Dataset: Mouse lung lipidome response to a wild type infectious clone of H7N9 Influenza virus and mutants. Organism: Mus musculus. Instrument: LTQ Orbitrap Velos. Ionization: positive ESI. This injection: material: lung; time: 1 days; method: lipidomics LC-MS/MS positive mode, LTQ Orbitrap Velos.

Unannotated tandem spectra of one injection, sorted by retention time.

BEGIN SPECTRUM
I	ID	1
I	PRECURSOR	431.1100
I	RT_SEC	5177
#M/Z  INTENSITY
208.9230  1312
210.9534  660
237.0648  6318
283.1631  473
318.8942  5801
319.9118  515
320.9200  10000
343.0396  2327
357.3696  485
371.2287  990
373.1768  476
412.4575  500
413.3481  2169
414.3280  591
END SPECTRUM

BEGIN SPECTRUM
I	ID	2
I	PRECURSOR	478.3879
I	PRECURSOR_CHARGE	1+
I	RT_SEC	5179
#M/Z  INTENSITY
371.1455  415
390.2227  157
404.3274  340
415.3838  133
417.3610  167
418.3866  528
419.2340  164
420.5044  282
433.3446  10000
436.7320  142
442.4196  196
460.3861  2133
461.2222  1967
469.5121  220
END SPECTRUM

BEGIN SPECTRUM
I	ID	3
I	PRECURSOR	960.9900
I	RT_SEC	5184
#M/Z  INTENSITY
756.6750  1097
766.8414  671
897.7482  605
900.6394  738
901.4012  904
902.9702  2195
917.1647  685
925.1809  1151
925.8807  4419
927.1721  793
931.7407  633
942.9863  4290
943.9453  10000
945.1096  586
END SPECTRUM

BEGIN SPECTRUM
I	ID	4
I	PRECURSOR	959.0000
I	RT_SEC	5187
#M/Z  INTENSITY
764.8320  1072
796.7468  985
812.7495  1000
856.6790  1590
871.0138  1094
884.7983  1456
898.7037  5893
900.9591  6438
912.7747  1083
922.9319  1105
926.7495  1118
937.6685  1207
940.7847  10000
942.0494  3723
END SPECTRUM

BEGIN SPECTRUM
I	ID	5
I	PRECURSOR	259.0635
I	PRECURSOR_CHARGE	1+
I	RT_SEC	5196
#M/Z  INTENSITY
151.0764  1306
156.9948  3901
162.9618  677
171.1256  1508
175.1965  646
189.1875  1796
199.1171  2289
200.0504  1072
201.1814  2612
213.1409  2474
217.0759  7500
231.1800  1152
241.1201  10000
242.1563  4849
END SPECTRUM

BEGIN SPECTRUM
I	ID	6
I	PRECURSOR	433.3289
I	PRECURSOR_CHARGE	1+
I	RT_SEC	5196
#M/Z  INTENSITY
98.9838  10000
100.9884  123
109.1008  181
123.0426  131
123.1157  161
149.0225  4521
208.9515  1317
210.9489  1869
212.9451  224
237.9632  121
238.9991  336
271.1164  108
322.9142  159
382.9590  118
END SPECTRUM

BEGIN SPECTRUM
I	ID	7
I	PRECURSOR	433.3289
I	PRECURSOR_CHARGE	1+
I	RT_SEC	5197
#M/Z  INTENSITY
85.0912  2869
127.0425  5288
141.0780  5762
148.9277  1602
275.0370  10000
289.1354  7549
293.1398  2883
307.1380  2749
318.9093  685
320.9080  4592
322.8873  3418
375.2286  615
415.2689  1887
416.3170  728
END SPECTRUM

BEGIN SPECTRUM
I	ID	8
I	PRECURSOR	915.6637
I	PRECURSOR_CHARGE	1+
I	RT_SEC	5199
#M/Z  INTENSITY
455.3098  171
469.3384  10000
470.3332  397
483.3338  157
830.8401  181
837.8903  154
855.8088  540
857.1473  412
857.9294  240
871.3696  280
880.1572  189
897.0171  679
897.9436  1052
898.9763  327
END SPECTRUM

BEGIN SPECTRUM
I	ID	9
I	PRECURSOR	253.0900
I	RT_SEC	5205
#M/Z  INTENSITY
95.0853  389
100.1118  745
108.9262  7378
109.1007  449
116.9675  814
126.9366  1520
132.9624  2517
149.1318  414
150.9727  573
168.9833  10000
179.0672  538
195.0349  557
195.0996  414
211.0299  1871
END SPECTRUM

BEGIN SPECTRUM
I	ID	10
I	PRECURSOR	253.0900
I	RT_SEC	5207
#M/Z  INTENSITY
123.0649  296
137.1419  396
151.1125  334
165.1439  390
169.0966  873
179.1750  287
181.1461  316
193.0617  1808
195.0865  1700
197.1786  491
207.2252  901
211.0160  10000
217.2583  1152
235.2076  6172
END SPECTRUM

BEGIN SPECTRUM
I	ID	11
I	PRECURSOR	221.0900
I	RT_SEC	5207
#M/Z  INTENSITY
90.9520  183
102.9520  396
104.9676  866
116.9676  603
118.9832  7622
132.9986  462
136.9935  184
160.9258  234
161.0298  4805
161.0948  83
179.0403  1650
179.1054  90
221.0866  10000
END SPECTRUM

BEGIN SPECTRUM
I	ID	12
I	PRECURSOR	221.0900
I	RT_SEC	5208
#M/Z  INTENSITY
123.1356  729
125.0927  717
137.0857  981
161.0476  4160
163.1739  1870
165.1199  1488
175.1184  2065
177.1106  1453
179.0382  2571
179.9962  620
185.1641  1124
193.1773  851
203.0956  10000
204.0975  1416
END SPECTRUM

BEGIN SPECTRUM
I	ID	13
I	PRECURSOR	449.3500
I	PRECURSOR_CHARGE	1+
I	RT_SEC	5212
#M/Z  INTENSITY
91.9167  410
95.0856  673
97.1012  446
109.1007  1135
123.0409  514
123.0798  531
123.1162  702
137.1317  561
149.0225  1299
150.0265  971
195.0309  507
361.2960  634
431.3504  497
449.3552  10000
END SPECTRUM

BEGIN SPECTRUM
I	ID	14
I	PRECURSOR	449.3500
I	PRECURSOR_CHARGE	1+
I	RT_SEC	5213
#M/Z  INTENSITY
99.0875  2898
141.0819  7725
142.0826  5640
143.1222  1425
288.9723  3789
290.1303  10000
291.1204  9761
308.2004  2822
309.1777  4109
389.3247  3506
391.2023  1714
431.3525  7734
432.2021  1207
433.1464  1738
END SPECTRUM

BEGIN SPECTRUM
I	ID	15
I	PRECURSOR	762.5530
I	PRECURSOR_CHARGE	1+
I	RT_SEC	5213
#M/Z  INTENSITY
100.1117  10000
124.9992  152
184.0723  7163
185.0763  286
186.0762  133
495.2622  727
551.3253  1357
607.3882  1078
663.4560  235
END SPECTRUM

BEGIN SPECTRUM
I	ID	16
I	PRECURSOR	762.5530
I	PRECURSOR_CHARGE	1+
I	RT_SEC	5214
#M/Z  INTENSITY
183.9919  1226
184.9119  202
577.6206  354
607.4646  1028
632.4863  170
662.1644  182
663.5021  10000
664.3372  610
702.6949  324
704.3558  217
717.7428  183
726.6859  195
744.8450  963
745.8579  468
END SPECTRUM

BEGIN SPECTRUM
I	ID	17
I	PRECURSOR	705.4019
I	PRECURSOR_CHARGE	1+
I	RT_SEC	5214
#M/Z  INTENSITY
123.0404  925
174.0877  549
181.0826  1237
184.0724  4497
195.0974  566
241.8197  550
255.1177  990
259.0636  10000
327.0778  880
357.6866  566
453.2137  889
469.3252  1560
510.1935  532
579.3542  775
END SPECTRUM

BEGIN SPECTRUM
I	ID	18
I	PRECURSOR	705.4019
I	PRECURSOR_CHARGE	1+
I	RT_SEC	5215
#M/Z  INTENSITY
184.1745  332
259.0394  6699
469.3975  10000
470.4651  316
475.4034  296
559.4646  274
575.4840  296
579.4783  1013
631.5093  273
645.6732  839
647.5791  503
686.9429  772
687.7451  1829
688.6317  305
END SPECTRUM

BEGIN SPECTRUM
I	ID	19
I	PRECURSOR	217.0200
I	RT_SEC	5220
#M/Z  INTENSITY
114.0438  724
123.0921  742
129.0869  717
155.0342  5464
155.9318  601
157.0773  10000
158.0210  2966
173.1432  7681
175.2005  2190
176.0043  9741
185.1302  1010
189.1485  1608
199.1139  9287
200.1115  2372
END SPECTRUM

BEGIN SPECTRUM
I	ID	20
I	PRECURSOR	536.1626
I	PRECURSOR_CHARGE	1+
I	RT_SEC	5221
#M/Z  INTENSITY
149.0442  5771
167.0546  1267
221.0832  1207
223.0623  1051
239.0936  447
281.0500  7480
299.0605  10000
326.9646  523
341.0162  1037
344.9749  2324
359.0271  1737
415.0348  4753
417.8551  1324
476.8683  1412
END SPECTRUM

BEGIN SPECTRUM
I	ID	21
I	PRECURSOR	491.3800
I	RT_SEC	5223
#M/Z  INTENSITY
329.2448  826
391.4442  655
392.3365  1031
403.3093  1326
417.2737  809
431.2787  2932
433.3148  1997
435.2790  1278
446.4909  752
449.7698  1411
455.3629  876
473.3938  10000
474.2548  1500
483.0538  731
END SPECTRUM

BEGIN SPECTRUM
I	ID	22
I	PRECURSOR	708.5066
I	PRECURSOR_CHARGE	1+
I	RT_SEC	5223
#M/Z  INTENSITY
184.0727  449
374.8515  511
430.7927  537
439.2014  1915
448.8030  2886
495.2632  10000
514.8859  1868
516.9009  559
532.8958  512
540.8841  540
542.8820  532
551.3249  4224
607.3884  682
622.8050  1080
END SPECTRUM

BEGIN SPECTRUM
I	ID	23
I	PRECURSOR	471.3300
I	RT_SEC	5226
#M/Z  INTENSITY
235.1935  1926
271.3132  5089
311.2265  1943
323.1455  2000
331.2543  1899
341.1962  2533
383.2888  4164
393.2289  1648
397.2618  3336
408.4875  1662
411.3047  6157
413.3065  3645
453.4220  10000
454.3691  2763
END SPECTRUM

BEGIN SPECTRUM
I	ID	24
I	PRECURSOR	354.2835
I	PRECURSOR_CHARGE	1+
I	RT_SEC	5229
#M/Z  INTENSITY
103.0644  10000
175.0380  6851
175.8335  174
294.1696  105
335.4048  149
336.3946  729
337.2278  3015
END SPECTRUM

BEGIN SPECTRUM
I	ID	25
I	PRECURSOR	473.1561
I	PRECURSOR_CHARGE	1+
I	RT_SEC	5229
#M/Z  INTENSITY
103.0749  1361
116.9675  1908
123.0408  482
195.0348  10000
195.0967  465
209.0781  495
237.0818  3921
255.1194  553
267.1194  979
281.1365  419
296.9411  1075
325.1579  467
361.1531  743
417.2157  1453
END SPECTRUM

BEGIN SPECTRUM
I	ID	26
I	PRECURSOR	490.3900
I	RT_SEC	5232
#M/Z  INTENSITY
391.3018  8434
402.3354  1281
405.1732  1077
430.3018  2196
433.4249  1144
445.3900  5805
446.3475  1225
450.0790  1421
454.3543  1001
455.2365  1499
471.6534  1650
472.3636  10000
473.3179  8445
490.3918  5712
END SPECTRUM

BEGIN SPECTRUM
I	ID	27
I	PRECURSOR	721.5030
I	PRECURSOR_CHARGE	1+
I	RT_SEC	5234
#M/Z  INTENSITY
184.1285  1978
485.2370  2502
547.5695  1833
575.4032  1891
577.3002  1929
591.4153  2024
623.6610  1977
633.5452  2076
661.4966  8831
662.2096  2082
663.5385  1992
685.6555  1866
702.7100  2066
703.5884  10000
END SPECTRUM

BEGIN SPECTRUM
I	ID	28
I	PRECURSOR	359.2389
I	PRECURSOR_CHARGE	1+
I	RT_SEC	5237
#M/Z  INTENSITY
123.0739  1593
237.0370  1241
253.1076  1093
255.2845  1826
271.1990  1758
285.0552  3843
299.2446  4072
303.2385  1459
313.1855  1711
314.2057  1749
315.2467  2422
317.0972  2532
341.2522  10000
342.2393  5664
END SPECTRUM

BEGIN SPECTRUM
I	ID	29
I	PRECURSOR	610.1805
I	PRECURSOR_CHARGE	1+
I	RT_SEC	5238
#M/Z  INTENSITY
149.0441  4458
167.0547  1169
221.0833  5488
225.0423  714
239.0939  2651
266.9976  1395
281.0499  3542
283.2621  2915
285.0084  10000
299.0606  4019
344.9741  1744
355.0682  8901
400.9832  2544
418.9936  1477
END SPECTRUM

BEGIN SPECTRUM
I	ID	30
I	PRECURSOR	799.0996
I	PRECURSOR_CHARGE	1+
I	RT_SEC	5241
#M/Z  INTENSITY
429.2361  1840
547.4711  1366
571.5864  1492
605.2307  1301
669.5685  1899
711.5221  2401
738.7737  2336
739.7946  5989
740.7493  3314
741.7825  1645
755.4567  2427
762.8136  1268
780.7861  6886
781.8177  10000
END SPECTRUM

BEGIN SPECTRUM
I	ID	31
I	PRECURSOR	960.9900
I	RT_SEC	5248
#M/Z  INTENSITY
603.5248  704
641.4696  762
756.6293  1172
807.8451  703
816.7184  883
876.4064  709
897.9902  731
900.8662  1458
903.0840  3057
924.8550  1183
925.8546  4575
928.7874  1035
942.9279  3875
943.9608  10000
END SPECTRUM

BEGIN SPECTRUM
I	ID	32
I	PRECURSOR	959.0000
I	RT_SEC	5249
#M/Z  INTENSITY
697.4360  2269
797.6638  1042
812.6368  1644
827.6605  1020
838.8644  1231
859.0959  988
896.9364  1138
898.9297  1724
899.7606  2000
900.9546  4282
912.9119  1030
923.3844  1203
940.8651  10000
941.8491  4525
END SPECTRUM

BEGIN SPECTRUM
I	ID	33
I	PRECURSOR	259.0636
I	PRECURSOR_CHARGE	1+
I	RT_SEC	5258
#M/Z  INTENSITY
124.8390  1174
157.0711  3083
159.1385  839
185.1850  1503
199.1738  4832
201.1920  1943
213.1659  1259
213.9687  1030
215.1801  2198
217.0588  10000
231.2024  1766
240.0437  1699
241.1894  6440
242.2377  4519
END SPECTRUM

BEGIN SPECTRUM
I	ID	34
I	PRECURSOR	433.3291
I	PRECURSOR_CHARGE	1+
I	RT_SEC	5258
#M/Z  INTENSITY
95.0850  134
97.1011  152
98.9838  10000
100.1115  128
123.1163  148
149.0225  4341
208.9516  1324
210.9491  1627
212.9456  186
213.7993  110
239.0001  408
295.1549  103
322.9120  194
354.0934  102
END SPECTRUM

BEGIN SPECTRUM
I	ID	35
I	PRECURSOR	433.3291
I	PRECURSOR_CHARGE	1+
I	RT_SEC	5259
#M/Z  INTENSITY
85.1125  3613
99.0798  1993
127.0724  6240
141.0755  6836
148.9321  2524
275.0878  10000
289.0959  9697
293.1284  3293
307.1443  3162
320.9254  5063
322.9122  3872
373.2230  806
415.3552  2234
416.3415  792
END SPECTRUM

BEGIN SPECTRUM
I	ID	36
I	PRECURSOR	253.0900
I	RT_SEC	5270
#M/Z  INTENSITY
123.0626  414
137.1581  392
169.0052  1138
179.1568  376
181.1700  400
193.0318  1852
195.0554  1746
197.1023  366
207.2319  654
211.0371  10000
217.1284  1481
225.1348  371
235.1709  7432
236.0973  517
END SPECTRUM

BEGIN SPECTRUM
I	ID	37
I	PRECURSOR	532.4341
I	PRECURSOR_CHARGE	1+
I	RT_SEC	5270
#M/Z  INTENSITY
100.1117  10000
133.0853  1835
233.1880  857
237.0374  1031
277.2146  1038
297.0582  881
320.9207  776
325.9504  698
345.9240  1454
431.0675  896
448.7997  1064
472.8735  4370
473.8694  748
490.8810  2339
END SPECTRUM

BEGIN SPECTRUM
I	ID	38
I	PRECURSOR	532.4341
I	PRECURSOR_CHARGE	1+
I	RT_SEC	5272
#M/Z  INTENSITY
193.1682  479
403.3720  695
428.4244  465
433.4162  2537
458.2533  1528
469.2870  660
472.1854  1815
473.0407  1114
474.2816  1472
475.1915  787
487.1528  1448
497.3961  814
514.3582  4683
515.3768  10000
END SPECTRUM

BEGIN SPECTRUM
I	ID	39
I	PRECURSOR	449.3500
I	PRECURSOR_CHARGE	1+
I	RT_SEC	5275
#M/Z  INTENSITY
95.0852  574
109.1005  918
123.0407  477
123.0801  486
123.1167  877
149.0218  1063
210.1558  374
218.8665  417
277.1366  501
335.1823  496
402.3861  467
429.2522  438
431.3096  665
449.3546  10000
END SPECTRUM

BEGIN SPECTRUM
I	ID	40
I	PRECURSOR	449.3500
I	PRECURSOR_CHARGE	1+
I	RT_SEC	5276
#M/Z  INTENSITY
85.0570  2637
86.1151  1630
99.0735  2030
141.1005  8384
142.0998  7480
289.0972  4233
290.1563  9224
291.1480  10000
308.1906  2861
309.1706  3679
361.3167  2169
389.2804  4355
431.3949  8423
433.1842  1442
END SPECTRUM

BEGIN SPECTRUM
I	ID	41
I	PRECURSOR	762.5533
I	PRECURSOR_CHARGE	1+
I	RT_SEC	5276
#M/Z  INTENSITY
100.1117  10000
124.9991  174
184.0722  6846
185.0766  285
186.0772  101
495.2636  833
551.3254  1499
607.3875  1029
663.4465  304
END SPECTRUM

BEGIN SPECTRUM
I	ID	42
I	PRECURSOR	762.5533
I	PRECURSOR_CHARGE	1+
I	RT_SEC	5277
#M/Z  INTENSITY
184.0205  1486
342.9981  150
577.5369  375
607.3563  1300
663.4856  10000
664.3984  295
677.4058  146
702.6494  468
703.7080  290
704.7618  165
719.1570  286
726.8082  200
744.5323  1221
745.5730  367
END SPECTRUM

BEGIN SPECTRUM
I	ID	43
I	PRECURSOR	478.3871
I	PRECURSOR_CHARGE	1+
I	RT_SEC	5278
#M/Z  INTENSITY
371.1631  515
379.1771  171
393.1198  164
403.2639  168
404.2916  232
418.2231  648
419.4270  339
431.6607  300
433.2921  10000
433.9753  418
442.5420  187
460.3843  2391
461.2993  2140
478.3927  1470
END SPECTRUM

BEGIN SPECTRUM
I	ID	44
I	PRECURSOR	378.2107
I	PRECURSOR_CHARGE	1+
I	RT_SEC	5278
#M/Z  INTENSITY
93.0222  5007
95.0848  6289
113.0594  7076
123.0806  9042
123.1169  7325
125.9990  4491
232.8728  5628
300.8994  4242
360.2574  10000
END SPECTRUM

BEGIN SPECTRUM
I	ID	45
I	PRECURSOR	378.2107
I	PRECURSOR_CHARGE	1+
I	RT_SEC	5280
#M/Z  INTENSITY
99.0775  1918
112.9437  1381
123.0803  1716
279.2337  1483
290.2607  1534
315.2153  1471
317.2540  1256
318.2042  2966
319.1210  2610
320.1288  2673
343.1241  1649
359.3813  3606
360.3172  10000
361.2921  4978
END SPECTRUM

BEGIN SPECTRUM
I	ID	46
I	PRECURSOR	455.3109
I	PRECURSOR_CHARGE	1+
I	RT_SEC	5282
#M/Z  INTENSITY
209.0805  2003
267.1711  1902
283.1579  1374
315.1425  2938
323.2038  2114
325.1761  3596
329.2650  2046
367.2284  2155
381.2274  2541
395.2564  5515
397.2732  2681
436.7113  1765
437.3931  10000
438.3914  4118
END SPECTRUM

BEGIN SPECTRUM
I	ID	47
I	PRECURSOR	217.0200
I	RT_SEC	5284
#M/Z  INTENSITY
133.0916  508
147.1291  902
155.1006  3032
156.1447  859
157.0854  9019
157.9708  2761
173.0961  7866
174.1611  543
175.1933  2360
176.0374  7021
185.2207  810
189.2246  1652
199.1074  10000
200.0034  1886
END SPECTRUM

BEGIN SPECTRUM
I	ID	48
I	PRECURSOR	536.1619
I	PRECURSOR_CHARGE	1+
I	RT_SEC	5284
#M/Z  INTENSITY
149.0441  5625
167.0545  1161
221.0831  1192
223.0622  1076
239.0933  586
281.0498  7764
299.0603  10000
326.9638  531
341.0162  1017
344.9745  2471
359.0269  1532
415.0345  4353
417.8552  1460
476.8681  1532
END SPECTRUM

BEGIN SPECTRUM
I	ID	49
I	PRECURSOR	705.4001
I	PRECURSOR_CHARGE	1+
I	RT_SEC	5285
#M/Z  INTENSITY
123.0409  1641
137.0566  919
181.0822  1897
184.0722  5015
195.0999  1279
195.7748  615
197.0760  1211
259.0636  10000
290.0987  616
327.0783  1494
453.2187  2184
469.3238  1387
579.3524  985
649.2569  688
END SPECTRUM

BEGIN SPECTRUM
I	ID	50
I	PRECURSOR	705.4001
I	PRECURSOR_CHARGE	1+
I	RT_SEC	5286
#M/Z  INTENSITY
259.0338  4880
259.8495  329
469.3884  10000
470.1233  555
531.5880  266
575.3195  282
579.5084  891
617.5068  384
631.4783  491
645.6478  1064
669.6790  311
686.9009  411
687.7054  1829
688.7863  320
END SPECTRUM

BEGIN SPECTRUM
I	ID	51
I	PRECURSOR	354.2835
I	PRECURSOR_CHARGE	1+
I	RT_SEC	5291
#M/Z  INTENSITY
103.0966  10000
175.0605  6167
335.2737  162
337.2851  2979
END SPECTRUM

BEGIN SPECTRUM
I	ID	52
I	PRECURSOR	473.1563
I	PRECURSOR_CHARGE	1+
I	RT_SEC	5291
#M/Z  INTENSITY
103.0751  1403
116.9676  1885
137.0572  409
181.0814  433
195.0350  10000
209.0773  767
237.0818  3650
255.1181  765
267.1185  1023
281.1342  464
296.9398  1232
341.1564  497
361.1555  684
417.2184  1444
END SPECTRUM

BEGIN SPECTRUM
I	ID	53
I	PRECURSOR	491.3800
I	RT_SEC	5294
#M/Z  INTENSITY
392.3867  1033
403.3465  1763
417.4214  793
431.3723  4116
432.2034  695
433.2874  1870
445.5450  812
446.4095  885
450.1895  1125
455.3620  1367
472.8889  1523
473.5452  10000
474.3753  2079
483.1539  917
END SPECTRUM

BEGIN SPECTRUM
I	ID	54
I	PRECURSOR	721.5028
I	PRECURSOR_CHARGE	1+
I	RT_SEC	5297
#M/Z  INTENSITY
184.0216  2035
393.2933  1307
505.4799  1286
533.4108  3298
591.4133  2145
597.3407  1431
623.5811  1727
633.5251  1803
647.5488  3314
661.5907  6806
663.5693  2748
675.8707  1385
676.8086  1809
703.4757  10000
END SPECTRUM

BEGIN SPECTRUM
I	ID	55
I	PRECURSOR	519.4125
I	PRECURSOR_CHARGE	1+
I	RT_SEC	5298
#M/Z  INTENSITY
253.0506  1040
313.1899  1075
327.2247  1077
387.1459  1100
445.3282  1746
457.4700  1132
459.1715  4004
460.1347  1148
461.3429  3145
474.3836  1225
483.3841  1428
500.6063  1151
501.5238  10000
502.4572  1815
END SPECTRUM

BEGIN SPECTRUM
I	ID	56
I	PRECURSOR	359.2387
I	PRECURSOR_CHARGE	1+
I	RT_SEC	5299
#M/Z  INTENSITY
137.0931  1206
197.1390  1312
211.0696  1910
237.2369  1072
255.1974  1151
271.1913  1953
285.2238  2216
299.1804  3787
301.2067  1200
313.2778  1471
314.1624  1186
317.1255  1212
341.1851  10000
342.2671  5586
END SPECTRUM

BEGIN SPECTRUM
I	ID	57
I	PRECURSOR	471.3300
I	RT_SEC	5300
#M/Z  INTENSITY
270.1792  3963
271.2992  4331
281.0936  2544
297.1587  2434
330.2586  2965
331.2206  2893
339.1624  2669
341.2188  2017
383.2379  3413
397.2974  2751
411.2380  3602
413.2358  3299
453.3596  10000
454.4348  2779
END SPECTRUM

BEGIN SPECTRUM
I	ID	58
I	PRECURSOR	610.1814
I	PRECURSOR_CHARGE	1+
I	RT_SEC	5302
#M/Z  INTENSITY
149.0441  1769
167.0544  415
221.0830  2637
239.0934  1289
266.9970  439
281.0495  1487
283.2615  1130
285.0081  3169
299.0601  1918
344.9746  483
355.0679  10000
400.9826  1060
415.0347  938
418.9929  532
END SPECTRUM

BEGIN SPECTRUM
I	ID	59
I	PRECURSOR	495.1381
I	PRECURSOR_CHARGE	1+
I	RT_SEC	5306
#M/Z  INTENSITY
156.9596  107
217.0172  174
259.0636  10000
327.0767  162
383.1385  970
439.2011  1793
END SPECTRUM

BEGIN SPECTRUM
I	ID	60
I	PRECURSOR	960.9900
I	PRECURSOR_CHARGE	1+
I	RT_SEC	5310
#M/Z  INTENSITY
661.7159  547
756.7626  2133
872.8290  668
887.0444  856
897.9535  734
899.9119  641
900.9933  1740
901.7717  1042
903.0250  3066
914.7988  572
924.9429  696
925.9822  3425
942.8921  3093
943.8933  10000
END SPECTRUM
